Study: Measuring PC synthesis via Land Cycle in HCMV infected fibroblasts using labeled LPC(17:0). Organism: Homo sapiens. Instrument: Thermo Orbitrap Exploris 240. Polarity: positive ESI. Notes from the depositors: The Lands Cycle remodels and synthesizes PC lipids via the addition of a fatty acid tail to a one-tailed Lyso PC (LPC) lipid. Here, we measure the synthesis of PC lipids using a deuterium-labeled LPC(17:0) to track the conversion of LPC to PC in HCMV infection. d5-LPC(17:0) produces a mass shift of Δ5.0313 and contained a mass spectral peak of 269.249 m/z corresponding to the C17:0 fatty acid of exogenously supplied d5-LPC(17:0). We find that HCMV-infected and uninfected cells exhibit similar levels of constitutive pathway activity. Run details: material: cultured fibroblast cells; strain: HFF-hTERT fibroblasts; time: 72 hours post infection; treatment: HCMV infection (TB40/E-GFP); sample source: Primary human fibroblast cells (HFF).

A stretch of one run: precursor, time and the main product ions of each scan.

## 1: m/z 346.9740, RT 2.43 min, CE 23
> 20 % at m/z 346.9738, 305.0176, 291.0013, 203.0851.
≤ 20 % at m/z 122.0658, 107.9108.

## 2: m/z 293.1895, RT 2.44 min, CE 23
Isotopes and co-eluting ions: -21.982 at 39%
> 20 % at m/z 293.1898, 278.9827.
≤ 20 % at m/z 166.9023, 184.8364, 56.9899.

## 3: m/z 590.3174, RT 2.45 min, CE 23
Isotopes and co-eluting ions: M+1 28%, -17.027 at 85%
> 20 % at m/z 80.9480, 364.9421, 289.7316, 217.8576, 234.2169, 257.1253, 94.0968.

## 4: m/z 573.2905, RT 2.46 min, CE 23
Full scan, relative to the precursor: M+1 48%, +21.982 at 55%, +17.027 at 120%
> 20 % at m/z 498.9362, 80.9479, 307.2214, 453.0351, 163.9211, 123.9351, 159.1520, 304.1223.

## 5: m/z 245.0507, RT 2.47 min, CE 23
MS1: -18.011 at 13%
> 20 % at m/z 231.0352, 245.0497.
≤ 20 % at m/z 201.0239, 237.9148.

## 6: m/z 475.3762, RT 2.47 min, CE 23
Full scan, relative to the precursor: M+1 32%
> 20 % at m/z 51.0041, 102.0282, 56.0517, 346.6568, 262.1499, 62.8946, 324.1487.

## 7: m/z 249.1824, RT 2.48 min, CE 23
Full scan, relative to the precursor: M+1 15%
> 20 % at m/z 135.0806, 110.9532, 224.0912, 88.8806, 98.9843, 153.0268, 134.9408, 62.9044, 215.1795, 68.0712.

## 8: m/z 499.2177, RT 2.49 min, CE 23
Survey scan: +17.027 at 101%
> 20 % at m/z 441.0156, 295.0081, 313.0180, 267.0141, 350.1863, 331.0257.

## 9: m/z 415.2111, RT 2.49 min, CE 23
> 20 % at m/z 119.0855, 83.9718, 61.0218, 79.9714, 164.8320, 78.9564.

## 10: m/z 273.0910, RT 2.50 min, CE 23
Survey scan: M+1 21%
> 20 % at m/z 273.0910.
≤ 20 % at m/z 260.9915.

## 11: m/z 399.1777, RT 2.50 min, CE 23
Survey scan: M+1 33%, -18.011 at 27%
> 20 % at m/z 399.1771.
≤ 20 % at m/z 331.1149, 131.0816, 95.9439, 277.1933.

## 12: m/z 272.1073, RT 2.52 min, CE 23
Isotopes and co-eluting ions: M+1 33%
> 20 % at m/z 272.1068.
≤ 20 % at m/z 237.2016, 215.0222.

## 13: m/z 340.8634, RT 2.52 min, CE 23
> 20 % at m/z 323.1440, 129.1546, 294.1140.

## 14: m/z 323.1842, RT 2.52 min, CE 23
> 20 % at m/z 323.1847.
≤ 20 % at m/z 163.1117, 161.0806, 290.9118, 55.9458, 155.2010, 133.8545.

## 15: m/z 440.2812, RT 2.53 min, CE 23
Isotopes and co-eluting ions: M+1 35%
> 20 % at m/z 311.1294, 80.9479, 440.2776.
≤ 20 % at m/z 172.8819, 246.9569, 77.9859, 355.2298, 60.9754.

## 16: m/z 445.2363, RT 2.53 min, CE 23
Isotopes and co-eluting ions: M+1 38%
> 20 % at m/z 445.2367.
≤ 20 % at m/z 359.0280, 80.9479, 432.2908, 182.0276, 292.0954.

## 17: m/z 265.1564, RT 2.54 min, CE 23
> 20 % at m/z 209.1173, 57.0699, 222.8426.

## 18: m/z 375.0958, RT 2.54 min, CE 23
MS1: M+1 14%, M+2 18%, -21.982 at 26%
> 20 % at m/z 291.0018, 276.9863.
≤ 20 % at m/z 273.2243, 306.0964, 358.1868, 189.8671, 89.9214, 65.9129.

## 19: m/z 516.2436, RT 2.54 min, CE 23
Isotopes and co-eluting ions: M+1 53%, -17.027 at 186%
> 20 % at m/z 516.2430.
≤ 20 % at m/z 68.2529, 250.3026, 91.7456, 79.1578, 59.9423, 56.5536, 118.8237, 61.3889, 60.8802.

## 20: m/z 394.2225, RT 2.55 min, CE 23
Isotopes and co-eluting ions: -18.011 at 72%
> 20 % at m/z 225.1105, 69.0900, 371.0112, 169.9466, 146.8632.

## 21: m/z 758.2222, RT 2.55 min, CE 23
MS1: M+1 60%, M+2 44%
> 20 % at m/z 299.0618, 429.0888, 503.1075, 415.0365, 359.0281, 355.0694, 281.0510, 239.0955, 80.9479.
≤ 20 % at m/z 221.0844, 149.0450, 167.0553, 758.2237, 225.0433, 341.0172, 223.0638, 295.1021, 82.9449, 103.9976, 204.9048, 102.9610, 647.3765.

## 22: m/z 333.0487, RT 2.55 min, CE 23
> 20 % at m/z 333.0483, 291.0016, 202.0657, 276.9869.
≤ 20 % at m/z 291.9351, 80.9478, 87.0442, 76.0054, 311.3163.

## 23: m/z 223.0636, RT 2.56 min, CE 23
> 20 % at m/z 223.0635.
≤ 20 % at m/z 167.1429, 145.0647, 207.0327, 135.1167, 181.1587, 73.0647, 191.1794, 159.0849, 118.0250.

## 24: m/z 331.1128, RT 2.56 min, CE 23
> 20 % at m/z 331.1125, 62.9817.
≤ 20 % at m/z 231.0604, 80.9478, 305.1339, 213.0498, 250.7603.

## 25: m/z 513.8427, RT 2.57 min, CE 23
> 20 % at m/z 247.9502, 193.0201, 379.6533, 109.1420, 104.0942.

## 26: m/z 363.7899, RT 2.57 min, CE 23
> 20 % at m/z 317.2264, 312.1255, 105.0671, 318.2283, 193.8211, 103.0815, 265.2432.

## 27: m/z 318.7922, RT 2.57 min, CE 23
> 20 % at m/z 305.0172.
≤ 20 % at m/z 276.9862, 51.0490, 161.9547.

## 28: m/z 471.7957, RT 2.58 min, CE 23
> 20 % at m/z 429.0605, 239.0393, 378.7706, 80.8676, 413.9588, 457.4853, 371.7245, 102.0011, 248.9789.

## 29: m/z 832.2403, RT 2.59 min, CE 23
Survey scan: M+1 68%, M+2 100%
> 20 % at m/z 355.0698, 299.0624.
≤ 20 % at m/z 239.0958, 221.0847, 415.0377, 281.0501, 429.0906, 118.0858, 503.1091, 713.6584, 683.0504, 218.9974, 109.0564, 96.9167, 174.2092, 96.9219.

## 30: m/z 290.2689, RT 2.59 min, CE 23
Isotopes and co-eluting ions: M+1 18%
> 20 % at m/z 290.2690.
≤ 20 % at m/z 276.9858, 242.2474.

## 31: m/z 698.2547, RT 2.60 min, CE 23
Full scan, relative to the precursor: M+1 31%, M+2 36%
> 20 % at m/z 239.0950, 369.1217, 295.1026, 80.9478, 97.1116, 405.8346, 539.8401, 81.8755.

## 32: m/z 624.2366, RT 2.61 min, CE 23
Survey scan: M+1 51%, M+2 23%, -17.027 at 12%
> 20 % at m/z 80.9478, 525.0677, 450.1654, 129.9266, 326.3034, 188.9778, 172.2181.

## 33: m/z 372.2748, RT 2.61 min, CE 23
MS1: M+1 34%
> 20 % at m/z 372.2746.
≤ 20 % at m/z 74.0600, 156.1383, 50.9357.

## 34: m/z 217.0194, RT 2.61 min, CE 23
> 20 % at m/z 217.0196, 203.0040.
≤ 20 % at m/z 187.0088, 155.0704, 157.0726.

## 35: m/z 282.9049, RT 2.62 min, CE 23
> 20 % at m/z 110.1165, 59.0791, 234.2056, 134.0800, 210.0815.

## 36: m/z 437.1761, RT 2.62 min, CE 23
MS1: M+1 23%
> 20 % at m/z 437.1754.
≤ 20 % at m/z 202.0654, 118.1081, 132.9094, 103.9622, 213.8494, 123.1423, 101.9005.

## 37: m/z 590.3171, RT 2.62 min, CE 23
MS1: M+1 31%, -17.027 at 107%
> 20 % at m/z 523.0403, 80.9479, 466.5070, 103.8689, 388.3087, 124.0468, 67.9954, 155.8847.

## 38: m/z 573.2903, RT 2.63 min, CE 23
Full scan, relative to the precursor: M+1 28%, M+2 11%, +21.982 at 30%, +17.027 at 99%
> 20 % at m/z 202.0655, 200.0689, 166.9433, 212.0558, 408.4604, 394.1278, 523.0790, 213.2422, 107.9968, 162.1491, 386.0851, 178.2028, 73.0755.

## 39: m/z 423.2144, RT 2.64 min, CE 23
> 20 % at m/z 423.2149.
≤ 20 % at m/z 180.1818, 118.8392, 103.9202, 105.1389, 283.8073.

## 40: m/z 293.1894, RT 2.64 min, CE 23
> 20 % at m/z 293.1898.
≤ 20 % at m/z 258.9915, 174.8530, 164.1156, 156.8461, 75.0268, 139.1126, 75.1083.

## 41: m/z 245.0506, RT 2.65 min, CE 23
> 20 % at m/z 231.0349, 92.0096, 176.9541, 79.0297, 113.1401, 127.0477.

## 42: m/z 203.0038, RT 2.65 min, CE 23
> 20 % at m/z 203.0038.
≤ 20 % at m/z 175.1121, 188.9876, 159.1654, 129.0183.

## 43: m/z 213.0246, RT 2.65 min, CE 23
> 20 % at m/z 201.0245.
≤ 20 % at m/z 183.0139, 213.0250, 187.0101, 101.9555.

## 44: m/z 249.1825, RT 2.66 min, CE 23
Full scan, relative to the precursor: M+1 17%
> 20 % at m/z 249.1823.
≤ 20 % at m/z 248.9544.

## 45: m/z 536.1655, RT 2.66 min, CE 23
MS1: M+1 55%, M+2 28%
> 20 % at m/z 299.0609, 503.1078, 415.0374, 281.0504, 80.9478, 72.9704, 152.9427, 359.0287, 368.8414, 245.2498, 445.6582, 243.2094, 133.8938, 458.4818, 75.0459, 392.1684.
≤ 20 % at m/z 466.1209, 113.8617.

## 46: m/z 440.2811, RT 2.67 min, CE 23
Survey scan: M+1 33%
> 20 % at m/z 80.9478, 346.7098, 172.8815, 403.4081, 212.1614, 154.0466.

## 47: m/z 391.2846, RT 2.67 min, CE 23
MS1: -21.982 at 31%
> 20 % at m/z 80.9479, 355.2166, 133.1366, 202.1321, 110.0107, 104.0908, 88.1117.

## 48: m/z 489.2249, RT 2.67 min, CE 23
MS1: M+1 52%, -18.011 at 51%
> 20 % at m/z 489.2225.
≤ 20 % at m/z 447.3696, 60.9275, 192.8815, 293.1025, 112.1403, 333.0157, 269.9893, 214.9187.

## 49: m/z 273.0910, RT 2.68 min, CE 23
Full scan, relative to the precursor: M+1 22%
> 20 % at m/z 273.0910.
≤ 20 % at m/z 273.1850, 273.2215.

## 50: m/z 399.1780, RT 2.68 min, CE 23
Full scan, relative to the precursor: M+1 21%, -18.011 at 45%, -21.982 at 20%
> 20 % at m/z 399.1773.
≤ 20 % at m/z 343.2562, 127.0862, 138.9995, 138.9826, 152.0520, 76.9026.

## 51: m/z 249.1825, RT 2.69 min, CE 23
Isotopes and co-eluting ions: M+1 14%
> 20 % at m/z 177.3854, 163.1717, 75.2708, 56.4101, 81.8094, 94.9374, 102.3125, 53.5693, 81.7719, 82.2401, 54.2787.

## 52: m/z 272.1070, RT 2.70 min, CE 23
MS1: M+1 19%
> 20 % at m/z 272.1069.
≤ 20 % at m/z 73.9727, 84.9556.

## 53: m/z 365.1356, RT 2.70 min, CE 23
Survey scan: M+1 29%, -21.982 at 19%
> 20 % at m/z 365.1358.
≤ 20 % at m/z 332.9588, 79.8747, 321.2874.

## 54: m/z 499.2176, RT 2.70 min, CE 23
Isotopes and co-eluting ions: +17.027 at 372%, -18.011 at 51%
> 20 % at m/z 295.0085, 441.0127, 163.1190, 333.7974, 223.0288.

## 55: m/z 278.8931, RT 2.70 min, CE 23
> 20 % at m/z 80.9478, 261.2209, 268.7697, 93.9104, 236.8249, 252.1427, 144.0349, 50.0398, 93.9063, 156.8391, 123.9885.

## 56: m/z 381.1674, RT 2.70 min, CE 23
> 20 % at m/z 381.1684.
≤ 20 % at m/z 315.3254, 283.0506, 144.0928, 96.8684, 97.0956.

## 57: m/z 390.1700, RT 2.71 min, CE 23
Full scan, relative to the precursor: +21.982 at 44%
> 20 % at m/z 268.0967, 117.0696, 86.9417, 157.0502, 142.8795, 90.1008, 85.9909.

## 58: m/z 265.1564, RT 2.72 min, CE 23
> 20 % at m/z 209.1173, 128.1222, 148.0178, 179.1625, 142.9562, 69.9347.

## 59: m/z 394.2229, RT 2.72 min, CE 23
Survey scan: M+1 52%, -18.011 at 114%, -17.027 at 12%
> 20 % at m/z 225.1121, 66.9971, 146.9796, 332.2539, 163.2056, 264.2940, 104.1203, 72.0862.

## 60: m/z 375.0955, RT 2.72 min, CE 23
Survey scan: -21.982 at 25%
> 20 % at m/z 291.0016, 276.9855.
≤ 20 % at m/z 181.0636, 64.9420, 62.0135, 67.9911.
